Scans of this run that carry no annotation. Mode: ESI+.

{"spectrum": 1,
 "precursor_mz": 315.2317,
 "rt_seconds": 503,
 "mz": [171.1120,173.1321,174.1344,183.0758,183.1219,185.1358,187.1374,199.1504,211.1486,213.1627,223.1497,227.1803,239.1784,241.1920,253.1970,254.1987,255.2094,256.2176,265.1959,273.1146,283.2099,315.2358],
 "RelativeIntensity": [0.54,1.00,0.33,0.17,0.20,0.96,0.17,0.27,0.69,0.44,0.85,0.21,0.16,0.17,0.71,0.28,0.44,0.28,0.23,0.18,0.28,0.68]}

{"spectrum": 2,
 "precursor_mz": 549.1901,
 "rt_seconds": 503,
 "mz": [167.9928,177.1649,184.0393,210.1150,218.1917,228.0672,229.0693,230.0641,309.2861,321.2054,377.0435,378.0470,380.0576,385.4767,390.8334,395.0551,396.0534,397.0568,453.9785,520.2198,547.4095,547.4997],
 "RelativeIntensity": [0.36,0.09,0.16,0.08,0.08,0.61,0.31,0.09,0.08,0.08,0.39,0.09,0.12,0.08,0.08,1.00,0.41,0.12,0.10,0.14,0.08,0.12]}

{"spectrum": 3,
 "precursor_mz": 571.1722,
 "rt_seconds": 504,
 "mz": [191.1603,217.1237,226.9414,235.0729,262.1369,311.2897,313.2669,352.9418,355.2292,377.0436,378.1524,399.0278,404.1938,405.1948,421.1332,428.4189,485.0768,551.3215,556.0928,568.4078,569.4134,571.1749],
 "RelativeIntensity": [0.04,0.05,0.05,0.05,0.05,0.04,0.05,0.04,0.05,0.05,0.06,0.11,0.20,0.06,0.04,0.04,0.05,0.04,0.05,0.05,0.07,1.00]}

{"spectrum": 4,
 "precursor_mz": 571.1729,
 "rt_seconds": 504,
 "mz": [176.0827,179.9921,204.1055,216.0832,216.1333,222.1550,232.0397,246.1614,280.1605,313.2678,325.0269,369.3575,377.0428,379.0788,399.0317,400.0301,404.1860,405.1904,470.2738,493.2621,569.4893,571.1743],
 "RelativeIntensity": [0.04,0.04,0.05,0.04,0.05,0.05,0.05,0.04,0.05,0.05,0.04,0.06,0.05,0.04,0.18,0.05,0.40,0.16,0.04,0.04,0.08,1.00]}

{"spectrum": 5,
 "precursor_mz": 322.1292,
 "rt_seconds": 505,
 "mz": [166.9826,167.0747,167.9940,168.9936,169.9901,171.0089,179.9908,182.1479,196.9738,199.2260,220.9170,233.8774,234.0868,238.9141,240.2276,251.1604,260.1427,261.1494,293.0166,304.1151,304.1562,322.1311],
 "RelativeIntensity": [0.05,0.03,0.36,0.13,0.08,0.04,0.03,0.03,0.04,0.03,0.05,0.04,0.03,0.03,0.03,0.05,0.05,0.03,0.03,0.07,0.05,1.00]}

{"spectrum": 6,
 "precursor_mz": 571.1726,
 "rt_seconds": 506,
 "mz": [232.0631,244.0114,273.1967,286.3074,295.1959,295.2885,317.2516,318.2582,331.2171,377.0445,378.0551,399.0257,400.0247,401.0213,404.1861,405.1883,406.1977,569.3121,569.3527,569.4794,569.5336,571.1724],
 "RelativeIntensity": [0.03,0.07,0.03,0.02,0.03,0.02,0.03,0.03,0.06,0.19,0.04,0.37,0.06,0.04,0.40,0.09,0.03,0.03,0.04,0.04,0.27,1.00]}

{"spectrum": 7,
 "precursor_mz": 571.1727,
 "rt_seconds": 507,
 "mz": [244.0116,313.2021,313.2973,314.2209,317.2503,318.2574,331.2100,331.3091,332.2284,333.2469,368.3557,377.0428,379.0344,399.0254,400.0257,404.1884,405.1877,551.5235,552.5195,569.4197,569.5314,571.1713],
 "RelativeIntensity": [0.09,0.09,0.09,0.03,0.15,0.03,0.10,0.06,0.03,0.03,0.03,0.13,0.03,0.32,0.14,0.26,0.11,0.04,0.04,0.04,1.00,0.67]}

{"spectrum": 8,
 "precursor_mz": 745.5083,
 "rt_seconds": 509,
 "mz": [184.0744,193.1260,211.1446,265.2544,309.2791,310.2819,310.3187,411.3597,421.3568,434.3198,453.3262,467.3817,546.4929,573.4971,575.4993,576.5189,577.5472,603.5315,604.5407,609.3922,743.4460,745.5059],
 "RelativeIntensity": [0.05,0.01,0.01,0.01,0.02,0.03,0.01,0.02,0.02,0.01,0.01,0.01,0.01,0.02,0.03,0.01,0.01,0.10,0.02,0.01,0.02,1.00]}

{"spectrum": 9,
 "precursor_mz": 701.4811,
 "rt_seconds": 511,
 "mz": [184.0723,203.0737,227.1735,259.1567,267.1344,279.0722,309.2692,310.2855,311.2869,315.0604,335.2873,337.1225,355.0673,398.2065,561.4920,562.4685,562.4992,573.0366,659.3073,660.3005,669.4288,701.4794],
 "RelativeIntensity": [0.03,0.02,0.02,0.02,0.02,0.02,0.02,0.04,0.03,0.02,0.02,0.02,0.02,0.02,0.03,0.02,0.02,0.02,0.02,0.02,0.02,1.00]}

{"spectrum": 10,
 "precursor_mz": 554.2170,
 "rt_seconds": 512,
 "mz": [207.0293,223.0649,225.0455,225.0857,227.0304,239.1437,240.1462,267.0014,268.9815,281.0504,285.0098,299.0624,300.0689,301.0513,301.0766,303.0201,355.0713,356.0653,357.0660,359.0273,371.1050,498.1578],
 "RelativeIntensity": [0.09,0.28,0.36,0.11,0.13,1.00,0.14,0.09,0.10,0.17,0.18,0.43,0.08,0.08,0.06,0.12,0.32,0.27,0.14,0.09,0.06,0.08]}

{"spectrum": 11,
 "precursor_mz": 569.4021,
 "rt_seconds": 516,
 "mz": [212.1513,221.1572,234.2396,251.1095,257.2477,290.0537,301.1857,317.0815,368.3076,397.1777,400.2802,401.2634,404.8244,417.3689,426.2577,464.2273,466.1661,504.2360,527.3193,538.2438,567.3812,569.4015],
 "RelativeIntensity": [0.02,0.02,0.03,0.02,0.02,0.02,0.02,0.02,0.03,0.02,0.02,0.02,0.03,0.02,0.03,0.02,0.02,0.02,0.02,0.04,0.03,1.00]}

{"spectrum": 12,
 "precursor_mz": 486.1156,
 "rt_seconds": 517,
 "mz": [191.9915,197.1306,204.0897,207.0055,219.0047,231.0872,236.0580,246.0442,247.0423,257.1105,263.0641,287.1574,288.1595,289.2120,312.9947,319.1270,320.1326,321.1411,389.2437,468.3453,483.3477,484.4375],
 "RelativeIntensity": [0.17,0.09,0.09,0.23,0.10,0.12,0.26,0.24,0.09,0.40,0.27,0.92,0.20,0.09,0.18,1.00,0.20,0.10,0.08,0.09,0.23,0.09]}

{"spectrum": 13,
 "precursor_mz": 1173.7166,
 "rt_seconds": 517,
 "mz": [193.1225,209.1375,229.1427,261.1692,309.2502,312.2352,339.1861,357.1949,457.2781,506.2191,557.3718,575.5057,576.5090,643.3548,667.4103,680.2612,685.4161,686.4084,804.5695,895.5546,972.5662,986.4680],
 "RelativeIntensity": [0.17,0.16,0.29,0.23,0.16,0.17,0.18,0.21,0.78,0.39,0.31,1.00,0.19,0.18,0.17,0.17,0.41,0.20,0.19,0.18,0.19,0.17]}

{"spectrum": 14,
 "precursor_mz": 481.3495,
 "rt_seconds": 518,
 "mz": [190.0951,195.1069,198.9650,202.0462,214.1413,237.1102,245.1237,259.0188,280.0536,326.1224,347.1455,388.2124,389.2099,396.3641,420.4252,436.4955,463.3503,478.4452,479.1469,479.2405,479.4365,481.3513],
 "RelativeIntensity": [0.04,0.07,0.04,0.05,0.04,0.08,0.05,0.04,0.04,0.05,0.07,0.04,0.05,0.06,0.06,0.04,0.05,0.08,0.04,0.04,0.04,1.00]}

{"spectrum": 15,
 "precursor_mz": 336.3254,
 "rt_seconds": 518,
 "mz": [195.1747,196.1899,210.1912,211.1308,212.2414,219.2104,221.1667,229.1996,236.0162,236.1532,236.2342,252.2435,254.2449,254.3090,256.2664,272.0343,297.2296,320.1394,321.2076,336.3290],
 "RelativeIntensity": [0.07,0.11,0.10,0.07,0.20,0.17,0.07,0.05,0.07,0.09,0.09,0.05,0.24,0.10,0.20,0.07,0.07,0.04,0.08,1.00]}

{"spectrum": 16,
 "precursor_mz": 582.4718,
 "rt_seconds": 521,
 "mz": [277.0650,311.2956,312.2925,328.3189,368.3529,369.3535,370.3621,394.3664,395.3654,450.4299,582.4690],
 "RelativeIntensity": [0.02,0.25,0.05,0.05,1.00,0.23,0.05,0.05,0.03,0.03,0.05]}

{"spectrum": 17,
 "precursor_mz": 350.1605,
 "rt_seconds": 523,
 "mz": [167.9935,169.0012,169.9925,170.9939,184.0746,189.1363,215.1009,217.0919,240.0914,247.2440,268.0894,303.2993,331.2956],
 "RelativeIntensity": [1.00,0.20,0.38,0.06,0.07,0.06,0.02,0.06,0.06,0.05,0.09,0.06,0.08]}

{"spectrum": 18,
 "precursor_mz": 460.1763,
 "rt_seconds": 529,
 "mz": [179.0846,208.0968,209.1318,210.1336,211.1371,215.1421,222.1047,235.1132,237.1275,238.1306,239.1260,249.1251,263.1638,275.2638,293.1881,294.1935,295.2061,356.1131,357.1153,358.1084,404.1139,460.1785],
 "RelativeIntensity": [0.04,0.02,0.31,0.03,0.03,0.05,0.06,0.08,1.00,0.12,0.04,0.03,0.03,0.02,0.25,0.04,0.03,0.29,0.07,0.09,0.03,0.12]}

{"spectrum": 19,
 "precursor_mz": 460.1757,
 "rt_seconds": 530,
 "mz": [173.1349,202.0727,207.0872,209.1327,222.1039,233.2287,237.1241,238.1280,250.1364,279.1708,282.1273,287.2015,289.1862,293.1902,323.3668,331.3036,356.1190,357.1210,358.1748,443.3611,458.2294,458.4714],
 "RelativeIntensity": [0.12,0.12,0.10,0.12,0.13,0.14,1.00,0.13,0.11,0.17,0.13,0.10,0.12,0.58,0.11,0.23,0.22,0.13,0.16,0.17,0.11,0.16]}

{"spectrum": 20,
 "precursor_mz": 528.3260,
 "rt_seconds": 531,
 "mz": [181.0696,191.1853,195.0814,209.1396,211.0556,225.1276,237.1500,241.1625,245.9928,260.0217,288.7897,329.1850,330.1871,339.2876,342.7956,355.2041,362.0640,364.0719,367.2974,378.3289,446.2077,470.4277],
 "RelativeIntensity": [0.32,0.15,0.16,0.34,0.34,0.14,0.21,0.14,0.16,0.18,0.14,0.22,0.14,0.15,0.15,0.41,1.00,0.17,0.18,0.20,0.15,0.18]}

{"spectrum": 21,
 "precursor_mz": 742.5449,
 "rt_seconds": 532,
 "mz": [184.0738,194.1555,245.2257,254.2441,272.2618,280.2733,290.2487,291.2423,306.2805,308.2967,337.2780,410.3282,576.4980,577.5093,600.4962,601.5159,602.5201,603.5339,604.5325,605.5597,739.5208,739.6094],
 "RelativeIntensity": [0.70,0.18,0.18,0.15,0.13,0.15,0.17,0.30,0.26,0.36,0.16,0.16,0.15,0.15,0.14,0.61,0.54,1.00,0.39,0.14,0.14,0.16]}

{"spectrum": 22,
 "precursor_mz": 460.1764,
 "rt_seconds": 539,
 "mz": [178.0802,189.1274,190.1288,194.1056,197.0971,208.0828,222.1058,223.1138,237.1279,238.1306,239.1339,279.1763,300.0485,326.0679,348.0530,356.1169,404.1154,405.1154,406.1125,460.1792],
 "RelativeIntensity": [0.02,0.30,0.06,0.03,0.04,0.03,0.03,0.02,1.00,0.21,0.03,0.02,0.03,0.02,0.03,0.02,0.59,0.14,0.05,0.10]}

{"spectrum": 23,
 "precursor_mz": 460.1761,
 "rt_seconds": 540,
 "mz": [178.0767,179.0841,181.0966,189.1291,190.1327,194.1118,208.0887,209.1012,237.1270,238.1303,239.1311,279.1710,293.1893,300.0469,325.1622,348.0497,356.1104,357.1140,404.1133,405.1154,406.1190,460.1738],
 "RelativeIntensity": [0.06,0.05,0.03,0.26,0.10,0.05,0.04,0.04,1.00,0.11,0.06,0.06,0.03,0.05,0.04,0.04,0.07,0.05,0.52,0.12,0.08,0.18]}

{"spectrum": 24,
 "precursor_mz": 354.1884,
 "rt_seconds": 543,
 "mz": [182.1082,199.0405,210.1823,222.0539,228.0481,228.0867,229.0500,229.1672,230.0432,233.2285,254.0684,268.0765,269.0840,270.0757,283.1034,284.1082,297.1117,301.0801,302.0855,304.3316,315.0847,354.1892],
 "RelativeIntensity": [0.01,0.03,0.01,0.01,0.45,0.03,0.05,0.01,0.01,0.02,0.01,0.12,0.04,0.01,0.01,0.01,0.01,0.02,0.01,0.01,0.02,1.00]}

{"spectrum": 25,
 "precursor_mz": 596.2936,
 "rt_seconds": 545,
 "mz": [194.0154,281.1257,308.2921,309.1194,356.1251,385.3506,392.2856,398.2561,429.2022,487.3243,491.2980,497.2809,531.3274,577.3806,593.2881,593.3466,593.4031,593.4388,594.3119,594.3823,594.4293,596.2941],
 "RelativeIntensity": [0.04,0.03,0.04,0.04,0.04,0.04,0.04,0.06,0.04,0.05,0.04,0.08,0.06,0.04,0.04,0.09,0.04,0.05,0.15,0.07,0.07,1.00]}

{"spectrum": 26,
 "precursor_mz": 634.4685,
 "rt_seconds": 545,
 "mz": [167.9981,168.9936,169.9892,218.1538,226.0392,264.1549,266.1404,285.0253,287.0074,291.1958,293.1718,301.0539,356.0596,357.0679,358.0635,359.0641,361.0272,616.4740,617.4574,631.4455,632.2910,632.4151],
 "RelativeIntensity": [0.43,0.24,0.25,0.21,0.20,0.16,0.43,0.20,0.17,0.18,1.00,0.23,0.22,0.34,0.19,0.28,0.17,0.35,0.46,0.19,0.39,0.80]}

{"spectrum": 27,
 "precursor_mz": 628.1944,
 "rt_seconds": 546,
 "mz": [223.0636,224.0656,225.0415,226.0448,266.1404,267.0008,281.0514,285.0096,286.0102,287.0073,297.0849,299.0599,300.0603,301.0579,303.0176,341.0162,355.0688,356.0692,357.0685,359.0281,360.0276,373.0789],
 "RelativeIntensity": [0.41,0.08,0.31,0.08,0.14,0.08,0.18,0.51,0.12,0.07,0.06,0.49,0.25,0.06,0.10,0.17,1.00,0.40,0.18,0.46,0.13,0.10]}

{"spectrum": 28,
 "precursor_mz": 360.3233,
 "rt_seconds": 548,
 "mz": [193.1225,235.1051,248.1555,263.2373,279.1535,280.2724,319.1155,324.2316,324.2654,343.3089,358.3152,360.3282],
 "RelativeIntensity": [0.04,0.13,0.14,0.10,0.10,0.11,0.06,0.11,0.05,0.08,0.09,1.00]}

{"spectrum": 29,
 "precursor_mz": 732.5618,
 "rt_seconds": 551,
 "mz": [184.0737,185.0773,245.2259,262.2523,263.2355,272.2589,280.2635,298.2762,306.1685,316.2862,377.3093,534.4833,535.4926,552.4990,553.5007,554.5087,570.4954,589.4712,590.5024,599.4348,672.4494,673.4471],
 "RelativeIntensity": [0.31,0.05,0.08,0.50,0.14,0.13,0.54,0.20,0.06,0.08,0.08,0.22,0.08,1.00,0.47,0.15,0.06,0.06,0.07,0.06,0.07,0.06]}

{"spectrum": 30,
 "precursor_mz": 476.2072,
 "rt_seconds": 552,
 "mz": [169.0847,182.0677,186.1337,197.0980,207.1787,239.1424,260.0199,286.2419,294.2147,316.0819,318.0790,321.1791,338.3428,364.0845,365.1846,366.2109,379.0684,420.1456,421.1513,429.1968,473.4695,476.2078],
 "RelativeIntensity": [0.13,0.11,0.09,0.22,0.13,0.46,0.42,0.11,0.10,0.57,0.19,0.10,0.14,0.32,0.13,0.11,0.13,0.78,0.24,0.11,0.10,1.00]}

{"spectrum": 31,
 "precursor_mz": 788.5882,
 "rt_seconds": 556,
 "mz": [182.1246,184.0741,185.0795,192.1448,257.2243,259.2056,261.2236,273.2203,274.2275,274.2527,275.2352,278.2488,290.2491,292.2628,300.2875,308.2596,324.2848,532.5157,574.5047,590.5198,751.6158,752.6118],
 "RelativeIntensity": [0.06,1.00,0.08,0.06,0.21,0.07,0.10,0.11,0.07,0.08,0.09,0.07,0.21,0.11,0.29,0.14,0.06,0.09,0.06,0.07,0.08,0.07]}

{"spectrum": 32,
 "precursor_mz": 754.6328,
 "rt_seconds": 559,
 "mz": [184.0738,185.0771,217.1964,257.2256,259.2099,274.2529,275.2349,280.1667,292.2601,364.3567,365.3589,366.3638,393.3074,556.5069,558.5256,575.5284,711.9500,713.9531,751.4597,752.4636,752.6094],
 "RelativeIntensity": [0.17,0.02,0.02,0.07,0.04,0.10,0.05,0.02,0.03,1.00,0.21,0.05,0.05,0.03,0.02,0.02,0.07,0.04,0.03,0.02,0.02]}

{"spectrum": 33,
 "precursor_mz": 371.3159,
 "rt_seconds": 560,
 "mz": [206.1553,211.1259,235.1561,268.9778,312.3258,313.1989,313.3302,313.3598,314.1733,314.2397,314.3274,340.2648,352.3942,369.1826,369.2124],
 "RelativeIntensity": [0.09,0.07,0.07,0.07,1.00,0.06,0.11,0.08,0.06,0.07,0.07,0.05,0.07,0.05,0.14]}

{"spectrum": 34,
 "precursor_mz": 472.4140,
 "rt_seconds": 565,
 "mz": [189.1595,210.1082,221.0985,221.1498,221.1840,236.1447,237.1599,249.1467,277.0702,281.1965,291.1194,305.2126,308.2981,347.1750,349.0934,353.3290,364.1680,400.1701,405.3118,469.3175,470.2147,470.3748],
 "RelativeIntensity": [0.20,0.15,0.15,0.14,0.13,0.20,0.25,0.13,0.17,0.13,0.31,0.17,0.15,1.00,0.13,0.13,0.16,0.18,0.15,0.15,0.13,0.16]}

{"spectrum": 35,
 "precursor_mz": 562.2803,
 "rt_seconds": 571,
 "mz": [189.1272,191.1432,231.1746,233.1537,247.2055,248.2092,249.2119,300.0492,310.3098,316.0829,339.2311,356.1137,357.1178,395.2946,396.2979,506.2181,507.2226,562.2800],
 "RelativeIntensity": [0.03,0.03,0.03,0.05,1.00,0.18,0.02,0.02,0.03,0.03,0.03,0.14,0.03,0.08,0.03,0.06,0.02,0.16]}

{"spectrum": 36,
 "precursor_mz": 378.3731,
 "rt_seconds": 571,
 "mz": [184.2097,199.1423,199.9683,200.9644,221.1297,248.1593,252.2281,261.2653,265.1865,296.2964,321.1341,323.3123,325.1862,335.1877,346.1597,358.1960,358.2521,359.3181,363.1682,363.2012,364.2094,378.3701],
 "RelativeIntensity": [0.10,0.12,0.35,0.12,0.18,0.10,0.14,0.15,0.19,0.44,0.11,0.18,0.10,0.13,0.12,0.10,0.15,0.18,0.12,0.14,0.12,1.00]}

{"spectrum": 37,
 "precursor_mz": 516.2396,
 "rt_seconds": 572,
 "mz": [189.1245,209.1321,223.1093,237.1270,238.1291,251.0482,265.1926,278.1643,279.1726,293.1905,300.0513,349.2504,356.1154,382.1283,387.2907,404.1125,405.1104,412.1816,413.1825,513.3533,514.4256,516.2340],
 "RelativeIntensity": [0.10,0.24,0.05,1.00,0.12,0.09,0.07,0.08,0.08,0.30,0.06,0.27,0.20,0.07,0.05,0.11,0.08,0.13,0.08,0.08,0.08,0.10]}

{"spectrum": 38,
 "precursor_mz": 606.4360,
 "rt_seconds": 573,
 "mz": [189.1235,217.1398,234.1485,235.1321,258.1560,262.1442,276.1593,277.1612,304.1537,305.1526,322.1651,323.1693,388.2857,416.2745,430.3223,434.2891,435.2919,494.3112,546.4130,603.4618,604.3797,606.4303],
 "RelativeIntensity": [0.04,0.04,0.03,0.06,0.04,0.05,0.40,0.08,0.21,0.06,1.00,0.12,0.13,0.03,0.03,0.30,0.06,0.07,0.17,0.05,0.03,0.19]}

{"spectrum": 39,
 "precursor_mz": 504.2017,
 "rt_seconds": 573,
 "mz": [172.0860,175.1077,189.1660,191.1434,200.1067,205.0131,206.1569,251.0457,270.0332,276.2834,289.1520,314.0642,327.1256,330.0961,334.8033,338.2226,356.1172,422.3828,430.1624,449.1399,453.4334,504.2017],
 "RelativeIntensity": [0.17,0.21,0.19,0.45,0.22,0.25,0.16,1.00,0.16,0.19,0.17,0.33,0.17,0.84,0.16,0.20,0.85,0.17,0.29,0.24,0.19,0.83]}

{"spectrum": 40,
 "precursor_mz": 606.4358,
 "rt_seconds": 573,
 "mz": [207.1353,217.1206,219.1315,234.0777,245.1145,262.1422,263.1277,276.1598,277.1617,304.1523,305.1531,322.1657,323.1672,324.1617,388.2846,416.2859,434.2907,435.2957,546.4154,547.4137,547.4484,606.4283],
 "RelativeIntensity": [0.03,0.07,0.04,0.03,0.03,0.04,0.03,0.33,0.06,0.15,0.03,1.00,0.13,0.03,0.09,0.08,0.17,0.11,0.05,0.03,0.03,0.04]}

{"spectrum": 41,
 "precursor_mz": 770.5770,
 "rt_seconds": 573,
 "mz": [184.0744,195.0005,243.2139,261.2149,278.2474,282.2787,290.2491,291.2311,291.2524,300.2903,308.2603,339.3117,376.3210,392.3558,413.3630,474.3784,504.2003,572.5023,573.5118,574.5159,590.4561,590.5151],
 "RelativeIntensity": [1.00,0.17,0.20,0.23,0.80,0.17,0.83,0.34,0.39,0.36,0.50,0.21,0.24,0.24,0.29,0.16,0.22,0.62,0.37,0.17,0.19,0.65]}

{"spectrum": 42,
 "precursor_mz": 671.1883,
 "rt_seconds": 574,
 "mz": [191.1423,330.0971,356.1148,448.1389,504.2022,505.2058,506.2017,507.2056],
 "RelativeIntensity": [0.03,0.07,0.04,0.03,1.00,0.28,0.10,0.03]}

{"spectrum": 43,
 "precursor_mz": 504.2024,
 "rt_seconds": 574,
 "mz": [189.1286,191.1415,239.1070,251.0476,285.2555,314.0799,334.1525,335.1718,338.2305,341.3087,354.0949,354.1946,373.3433,390.2253,392.2292,423.3353,448.1428,466.1057,501.3437,501.3769,502.3800,504.1988],
 "RelativeIntensity": [0.16,0.37,0.09,1.00,0.11,0.14,0.14,0.12,0.09,0.09,0.12,0.10,0.09,0.19,0.09,0.10,0.15,0.13,0.10,0.10,0.22,0.36]}

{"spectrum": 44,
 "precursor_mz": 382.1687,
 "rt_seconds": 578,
 "mz": [165.9802,166.9826,199.9645,200.9673,201.9603,380.2026],
 "RelativeIntensity": [0.03,0.05,1.00,0.12,0.16,0.02]}

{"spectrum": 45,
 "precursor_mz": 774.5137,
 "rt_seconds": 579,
 "mz": [184.0743,185.0753,185.1366,277.1048,295.1139,306.1659,334.1652,340.3542,352.1740,366.3749,504.2061,575.5026,603.3936,621.4152,636.4815,693.9952,712.4800,714.4858,715.4923,716.4958,772.4903,774.5104],
 "RelativeIntensity": [0.41,0.04,0.05,0.05,0.04,0.03,0.07,0.07,0.09,0.04,0.04,0.06,0.04,0.04,0.04,0.15,0.05,0.24,0.10,0.06,0.14,1.00]}

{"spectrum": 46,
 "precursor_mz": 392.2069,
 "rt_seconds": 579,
 "mz": [167.9957,168.9906,169.9867,176.0152,192.1334,225.1644,240.2411,246.1417,307.1696,308.2908,308.3389,309.2898,310.1185,358.2157,359.2300,390.3768,392.2018],
 "RelativeIntensity": [1.00,0.11,0.13,0.10,0.10,0.08,0.12,0.10,0.08,0.10,0.11,0.07,0.07,0.17,0.06,0.07,0.55]}

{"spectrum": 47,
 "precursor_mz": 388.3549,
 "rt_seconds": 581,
 "mz": [198.9562,229.0205,244.2048,274.1262,304.1740,305.1760,305.2398,306.1798,341.1938,368.3853,370.8110,386.2500,388.3556],
 "RelativeIntensity": [0.05,0.02,0.03,0.02,1.00,0.12,0.03,0.04,0.03,0.03,0.02,0.56,0.05]}

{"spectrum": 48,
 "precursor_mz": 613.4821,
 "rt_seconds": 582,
 "mz": [201.1647,245.1756,253.1919,255.2056,259.2066,261.2162,287.2337,329.2818,333.2460,335.2542,337.2750,363.3465,423.3634,477.3564,521.4397,539.4485,540.4491,543.4056,558.4661,595.4591,596.4743,613.4779],
 "RelativeIntensity": [0.15,0.16,0.15,0.25,0.17,0.15,0.17,0.15,0.16,0.48,0.27,0.15,0.35,0.14,0.16,0.20,0.16,0.18,0.14,0.19,0.26,1.00]}

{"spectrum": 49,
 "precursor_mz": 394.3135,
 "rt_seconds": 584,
 "mz": [167.9894,185.1366,191.1747,196.1714,209.1928,209.2262,217.0926,222.2164,222.2386,226.0369,252.2323,268.1815,275.2713,277.2859,292.3018,293.2890,310.3099,311.3092,322.9065,345.3587,392.2976,392.3872],
 "RelativeIntensity": [0.04,0.06,0.10,0.11,0.04,0.05,0.04,0.05,0.04,0.05,0.05,0.04,0.17,0.07,0.05,0.10,0.37,0.10,0.04,0.06,0.09,1.00]}

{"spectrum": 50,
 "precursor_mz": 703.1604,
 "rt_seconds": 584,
 "mz": [191.1424,355.1724,360.0336,366.3625,371.1512,388.0779,472.2329,480.1125,504.2072,505.2126,508.1862,536.1735,537.1768,538.1721,539.1802,563.5022,589.5200,699.4525,700.4567,701.5014,701.5699],
 "RelativeIntensity": [0.17,0.03,0.02,0.02,0.03,0.04,0.07,0.04,0.06,0.07,0.03,1.00,0.34,0.18,0.04,0.06,0.03,0.02,0.03,0.04,0.03]}

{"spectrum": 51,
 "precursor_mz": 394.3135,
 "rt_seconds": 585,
 "mz": [173.0994,191.1799,199.9669,210.1870,212.1968,221.1924,224.2059,233.2319,237.2341,251.2399,252.2310,268.2717,268.3029,275.2728,293.2846,310.3112,311.3177,312.3194,333.1277,379.3101,392.2006,392.3867],
 "RelativeIntensity": [0.04,0.03,0.05,0.05,0.03,0.04,0.03,0.03,0.03,0.03,0.04,0.04,0.05,0.05,0.05,0.18,0.10,0.04,0.04,0.04,0.03,1.00]}

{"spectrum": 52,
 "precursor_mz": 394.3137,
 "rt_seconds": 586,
 "mz": [169.9922,199.9665,201.1586,206.1971,207.2122,208.2171,212.1995,219.2023,220.2109,226.2214,234.2248,237.2321,266.2436,268.2971,275.2643,276.2751,297.2280,310.3118,322.3046,336.3222,392.3159,392.3897],
 "RelativeIntensity": [0.06,0.06,0.06,0.07,0.06,0.07,0.06,0.07,0.09,0.06,0.07,0.07,0.07,0.09,0.07,0.07,0.09,0.26,0.07,0.09,0.06,1.00]}

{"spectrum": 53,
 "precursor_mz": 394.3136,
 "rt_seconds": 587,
 "mz": [166.9881,167.9905,187.1802,191.1812,199.9634,200.1909,214.1326,221.1091,247.0157,251.2395,257.1849,269.1901,275.2765,293.2913,310.3115,311.3128,330.2744,336.3335,377.3327,379.3121,392.2138,392.3904],
 "RelativeIntensity": [0.06,0.07,0.07,0.05,0.18,0.06,0.07,0.06,0.06,0.06,0.08,0.07,0.06,0.14,0.42,0.18,0.06,0.07,0.07,0.13,0.05,1.00]}

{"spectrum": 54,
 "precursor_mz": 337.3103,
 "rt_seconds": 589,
 "mz": [175.1501,184.1717,189.1575,196.1682,216.0869,224.1300,226.1352,237.2263,245.2292,252.1732,256.2644,256.3159,257.2676,257.3125,259.1972,284.2898,296.2570,320.1623],
 "RelativeIntensity": [0.10,0.05,0.06,0.05,0.07,0.07,0.04,0.05,0.18,0.05,1.00,0.09,0.17,0.04,0.04,0.04,0.04,0.06]}

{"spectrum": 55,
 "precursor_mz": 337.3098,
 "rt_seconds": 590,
 "mz": [198.1055,238.2506,245.2305,250.9835,256.2626,257.2659,280.2640,282.3162,321.1807],
 "RelativeIntensity": [0.06,0.05,0.14,0.09,1.00,0.13,0.08,0.10,0.07]}

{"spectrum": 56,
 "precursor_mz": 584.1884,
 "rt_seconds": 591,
 "mz": [185.0987,192.1463,223.2303,245.1091,246.1085,269.2389,282.1877,283.1911,287.2456,307.1188,332.2902,335.1233,336.1331,393.2900,417.2038,418.2080,419.2004,419.3343,484.3214,563.3576,581.3578,582.5072],
 "RelativeIntensity": [0.10,0.03,0.04,0.16,0.04,0.03,0.16,0.05,0.03,0.04,0.03,0.51,0.13,0.04,1.00,0.19,0.06,0.03,0.03,0.04,0.03,0.04]}

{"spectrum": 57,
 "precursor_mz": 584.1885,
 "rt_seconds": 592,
 "mz": [167.9925,172.0885,173.1293,225.0723,231.0370,282.1937,283.0317,291.2699,307.1299,316.0804,321.2229,335.1232,417.2040,418.2129,419.2128,430.3703,457.2632,502.2874,567.4542,568.3159,581.3737,582.4929],
 "RelativeIntensity": [0.09,0.06,0.06,0.07,0.07,0.11,0.06,0.12,0.12,0.07,0.06,0.09,1.00,0.08,0.15,0.06,0.06,0.12,0.07,0.06,0.08,0.08]}

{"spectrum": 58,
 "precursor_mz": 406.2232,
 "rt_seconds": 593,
 "mz": [167.9927,169.9895,173.1006,189.1218,189.1584,191.1800,193.1187,194.0968,203.1035,213.1358,218.1032,218.1558,237.2452,269.1703,280.0139,303.2735,310.3180,326.3427,377.2909,389.3448,404.2914,406.2235],
 "RelativeIntensity": [0.70,0.07,0.07,0.07,0.09,0.07,0.10,0.08,0.08,0.11,0.08,0.07,0.07,0.08,0.07,0.07,0.07,0.09,0.09,0.16,0.14,1.00]}

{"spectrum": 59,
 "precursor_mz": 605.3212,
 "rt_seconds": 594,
 "mz": [170.9702,178.0664,181.0446,187.1492,188.1507,213.0155,215.1873,216.1777,217.0678,225.1652,251.1648,253.2011,260.1225,341.0913,369.3879,495.8458,567.4729,571.4667,584.4919,590.4427,602.5253,603.4475],
 "RelativeIntensity": [1.00,0.15,0.94,0.16,0.15,0.56,0.13,0.13,0.15,0.14,0.13,0.13,0.20,0.19,0.14,0.15,0.20,0.16,0.18,0.13,0.14,0.31]}

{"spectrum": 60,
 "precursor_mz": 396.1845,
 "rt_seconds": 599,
 "mz": [165.9770,166.9833,199.9659,200.9660,201.9638,284.2000,323.2625,324.2642,394.3455],
 "RelativeIntensity": [0.04,0.05,1.00,0.20,0.12,0.03,0.03,0.02,0.67]}

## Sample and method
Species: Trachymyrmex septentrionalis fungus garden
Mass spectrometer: maXis
Run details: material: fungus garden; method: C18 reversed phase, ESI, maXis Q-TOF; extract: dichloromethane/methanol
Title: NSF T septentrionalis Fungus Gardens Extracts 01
